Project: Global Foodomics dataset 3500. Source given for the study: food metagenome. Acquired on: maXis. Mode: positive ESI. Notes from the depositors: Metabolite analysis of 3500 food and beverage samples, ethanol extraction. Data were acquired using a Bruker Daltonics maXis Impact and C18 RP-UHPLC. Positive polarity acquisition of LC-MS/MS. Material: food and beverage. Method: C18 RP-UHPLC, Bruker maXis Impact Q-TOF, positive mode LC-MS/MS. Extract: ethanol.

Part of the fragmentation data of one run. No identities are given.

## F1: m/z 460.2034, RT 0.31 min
strong (>30%): 118.0872
medium (5-30%): 72.0821 119.0906 145.0489 254.0905 255.0912
weak (<5%): 85.0305 120.0672 136.0659

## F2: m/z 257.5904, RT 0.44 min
strong (>30%): 136.0626
medium (5-30%): 84.0441 88.0221 134.0279 137.0654 194.0800 197.1299
weak (<5%): 98.0604 104.1072 113.0337 119.0357 168.0665 196.1192

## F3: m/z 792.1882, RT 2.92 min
strong (>30%): 347.0954 633.1411
medium (5-30%): 127.0380 145.0495 287.0536 348.0986 363.0590 381.0702 634.1450 649.1068
weak (<5%): 85.0297 97.0294 219.0185 288.0593 325.0610 329.0844 334.0633 344.0884 449.1095 468.0836 471.0875 635.1395 650.1093

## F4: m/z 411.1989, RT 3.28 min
strong (>30%): 411.1998
medium (5-30%): 136.0775 203.0534
weak (<5%): 84.0493 84.0829 110.0707 120.0820 169.1372

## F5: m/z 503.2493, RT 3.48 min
strong (>30%): 177.0549 503.2543
medium (5-30%): 145.0279 157.1106 178.0593
weak (<5%): 136.0776

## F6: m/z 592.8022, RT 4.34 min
strong (>30%): 253.1962 271.2066
medium (5-30%): 120.0813 147.1163 155.0786 167.1074 172.1073 226.1188 254.1991 272.2120 281.1245 289.2147 309.1199 345.1768 366.1461 392.1543 393.1675 397.3099 410.1658 411.1688 433.3300 505.2476 523.2537
weak (<5%): 110.0737 115.0777 127.0891 328.1520 364.1658

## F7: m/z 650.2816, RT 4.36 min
strong (>30%): 327.1358 341.1527 482.2297 483.2302 508.2083
medium (5-30%): 253.1970 287.1361 328.1390 342.1569 353.0904 367.1295 368.1342 374.1519 432.1932 484.2356 509.2151 585.1353 650.2820
weak (<5%): 86.0977 127.0393 194.0833 263.0620 271.2116 325.1133 343.1584 363.0711 458.1745 586.1342

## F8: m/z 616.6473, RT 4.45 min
strong (>30%): 311.1397 337.1192 339.1346 452.2184
medium (5-30%): 140.0706 148.0758 164.0713 166.0869 287.1392 297.1242 312.1451 313.1190 313.1548 338.1255 340.1373 357.1447 434.2066 453.2217 460.1866 461.1915 478.1975 479.2019 480.2112 540.0060 601.2651
weak (<5%): 271.1436 314.1581 575.2877

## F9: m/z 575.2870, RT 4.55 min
strong (>30%): 164.0713 311.1395 312.1448 452.2182
medium (5-30%): 140.0718 148.0767 287.1389 313.1533 453.2229 454.2233
weak (<5%): 165.0754 239.1201 255.2128 261.1230 288.1373 299.1376 314.1596 434.2132 560.3922 575.2894

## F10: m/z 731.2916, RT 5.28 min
strong (>30%): 204.0660 325.1178 337.1184 536.2069 576.1986 577.2039 578.2096 608.2241 699.2677 700.2748
medium (5-30%): 148.0762 338.1246 339.1327 411.1208 448.1852 460.1833 472.1899 474.2045 491.2046 492.2106 532.2122 535.1967 537.2116 548.2013 549.2109 564.2045 609.2311 731.2930

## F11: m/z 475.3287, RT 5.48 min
strong (>30%): 413.3282 475.3291
medium (5-30%): 114.1042 176.1202 181.1443 207.1614 225.1359 383.3193 384.3192 395.3174 396.3091 414.3328 431.3400 457.3138 458.3234
weak (<5%): 109.1006 112.0880 122.0962 167.0729 193.0874 209.1422 215.1782 336.2659 354.2729 378.2921 379.2723 380.2736 432.3390

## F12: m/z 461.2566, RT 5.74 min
strong (>30%): 137.0605 251.0603 269.0705
medium (5-30%): 138.0632 194.0598 214.0751 233.0480 235.0994 244.1030 252.0650 264.1187 270.0744 287.0804 314.1637 314.6670
weak (<5%): 255.1160 309.1014 333.1372

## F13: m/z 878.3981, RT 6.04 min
strong (>30%): 308.1266
medium (5-30%): 309.1299 326.1371
weak (<5%): 310.1326 327.1400 593.2626

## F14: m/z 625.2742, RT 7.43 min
strong (>30%): 622.0291
medium (5-30%): 540.0071 623.0314
weak (<5%): 393.9715 455.9864 475.9938 477.9892 541.0070 558.0157

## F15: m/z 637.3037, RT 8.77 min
strong (>30%): 525.1811 581.2421 582.2470 637.3050
medium (5-30%): 147.1161 337.0242 393.0870 469.1209 526.1818 583.2513
weak (<5%): 239.0451 338.0324 394.0906 470.1207

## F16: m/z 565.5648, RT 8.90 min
strong (>30%): 282.2790 299.3059 310.3114
medium (5-30%): 281.2958 283.2808 309.3309 311.3176 327.3372 328.3390 565.5632
weak (<5%): 284.2916 300.3118

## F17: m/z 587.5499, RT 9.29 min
strong (>30%): 587.5490
weak (<5%): 117.2296

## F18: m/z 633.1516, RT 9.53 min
strong (>30%): 633.1511
medium (5-30%): 223.0647 225.0575 227.0428 285.0095 299.0641 300.0614 301.0587 355.0717 356.0728 357.0695 358.0666
weak (<5%): 224.0617 286.0083 287.0127 360.0293 373.1013

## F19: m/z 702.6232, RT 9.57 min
strong (>30%): 384.3267 385.3311 401.3534 575.5039 665.5991
medium (5-30%): 313.2769 355.2997 402.3566 576.5068 666.6026
weak (<5%): 95.0873 105.0707 183.0426 239.2370 263.2380 337.2773 356.3044 367.3015 386.3350 577.5114 603.5354 667.6016

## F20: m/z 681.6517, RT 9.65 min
strong (>30%): 381.3856 645.6294 646.6326
medium (5-30%): 100.1130 364.3572 365.3612 382.3862 647.6342 663.6370
weak (<5%): 117.1384 383.3946 664.6455 681.6507

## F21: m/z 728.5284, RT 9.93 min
strong (>30%): 599.5026 600.5060 601.5188 602.5231
medium (5-30%): 95.0864 148.9970 183.0404 245.2280 263.2394 265.2545 337.2732 339.2876 577.5111 603.5298 725.5071
weak (<5%): 81.0726 109.1032 123.1175 133.1042 135.1200 161.1324 175.1509 184.0735 264.2437 605.5414 726.4910

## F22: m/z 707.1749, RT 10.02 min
strong (>30%): 707.1672
medium (5-30%): 355.0689 357.0711
weak (<5%): 223.0645 224.0641 225.0610 226.0612 227.0457 281.0498 283.0542 285.0099 286.0099 287.0079 297.0860 299.0651 300.0602 301.0587 356.0726 358.0692 359.0274 360.0334 361.0264 371.1051 373.1015 374.1007 431.0884 577.5168 578.5091

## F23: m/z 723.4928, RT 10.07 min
strong (>30%): 148.9979 575.5051 597.4870 599.5004 723.4923
medium (5-30%): 109.1033 150.0027 167.0088 263.2349 337.2773 467.2544 576.5063 598.4885 600.5116 601.5187 602.5225 721.4763
weak (<5%): 123.1180 135.1187 265.2576 443.2573 573.4915 577.5117 595.4712 596.4688 603.5388 615.4980 625.5138

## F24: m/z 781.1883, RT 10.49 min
strong (>30%): 184.0741 781.1862
medium (5-30%): 223.0625 299.0631 300.0656 355.0713 356.0717 357.0674 359.0338 361.0251
weak (<5%): 86.0978 185.0774 225.0444 226.0432 267.0009 285.0116 301.0638 358.0647 360.0307 371.0994 372.1083 373.0977 431.0862 432.0871 599.5034 779.5538

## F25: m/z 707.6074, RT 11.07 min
strong (>30%): 707.6063
weak (<5%): 190.9051 203.0521 705.5052 705.5934

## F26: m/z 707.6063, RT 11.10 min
strong (>30%): 707.6055
medium (5-30%): 705.5865
weak (<5%): 203.0529 705.5165

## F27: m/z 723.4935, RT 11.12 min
strong (>30%): 148.9979 575.5065 597.4849 723.4925
medium (5-30%): 167.0097 443.2536 467.2558 576.5062 577.5173 595.4727 598.4879 599.5029 601.5158 721.4752
weak (<5%): 95.0888 121.1051 123.1183 137.1345 183.0446 239.2371 337.2777 468.2575 573.4885 596.4724 602.5222 615.4915 625.5125 685.4359

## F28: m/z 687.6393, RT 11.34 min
strong (>30%): 687.6360
medium (5-30%): 685.4350
weak (<5%): 173.9913 190.9018 521.3805 685.6235

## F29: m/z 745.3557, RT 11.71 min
strong (>30%): 577.4445 578.4481
medium (5-30%): 148.9993 355.2848 377.2668 579.4498 601.5178 623.4979
weak (<5%): 301.2130 356.2902 383.3123 411.3445 439.3831 461.3578 467.2542 621.4875 743.4760

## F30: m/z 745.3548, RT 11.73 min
strong (>30%): 577.4436 578.4495
medium (5-30%): 148.9968 355.2852 377.2686 439.3810 467.2546 579.4544 601.5116 623.5021
weak (<5%): 183.1817 195.0002 295.8947 301.2149 356.2911 378.2726 383.3196 440.3900 443.2606 461.3550 489.2337 621.4820

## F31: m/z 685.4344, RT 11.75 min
strong (>30%): 685.4337
weak (<5%): 683.5404

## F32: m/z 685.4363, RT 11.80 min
strong (>30%): 685.4363

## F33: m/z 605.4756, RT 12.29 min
strong (>30%): 605.4747
medium (5-30%): 127.1119 183.1745 383.3158 384.3175 405.2993 439.3805
weak (<5%): 155.1466 237.9819 406.3017 440.3939 461.3615 462.3656 603.4421

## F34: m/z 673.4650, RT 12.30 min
strong (>30%): 605.4761 606.4816
medium (5-30%): 383.3168 405.2985 607.4835
weak (<5%): 411.3470 439.3797 461.3660

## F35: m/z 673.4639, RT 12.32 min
strong (>30%): 605.4751 606.4790
medium (5-30%): 383.3160 405.2978 439.3770 461.3550 607.4807
weak (<5%): 183.1741 384.3194 406.3033 440.3817

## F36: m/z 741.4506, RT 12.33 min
strong (>30%): 605.4751 606.4808
medium (5-30%): 383.3169 405.2986 439.3824 607.4846
weak (<5%): 158.9648 384.3199 406.3011 461.3653

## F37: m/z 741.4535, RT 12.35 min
strong (>30%): 605.4766 606.4803
medium (5-30%): 383.3174 405.3005 607.4827
weak (<5%): 301.2148 384.3154 406.3022 439.3524 461.3680 467.4138
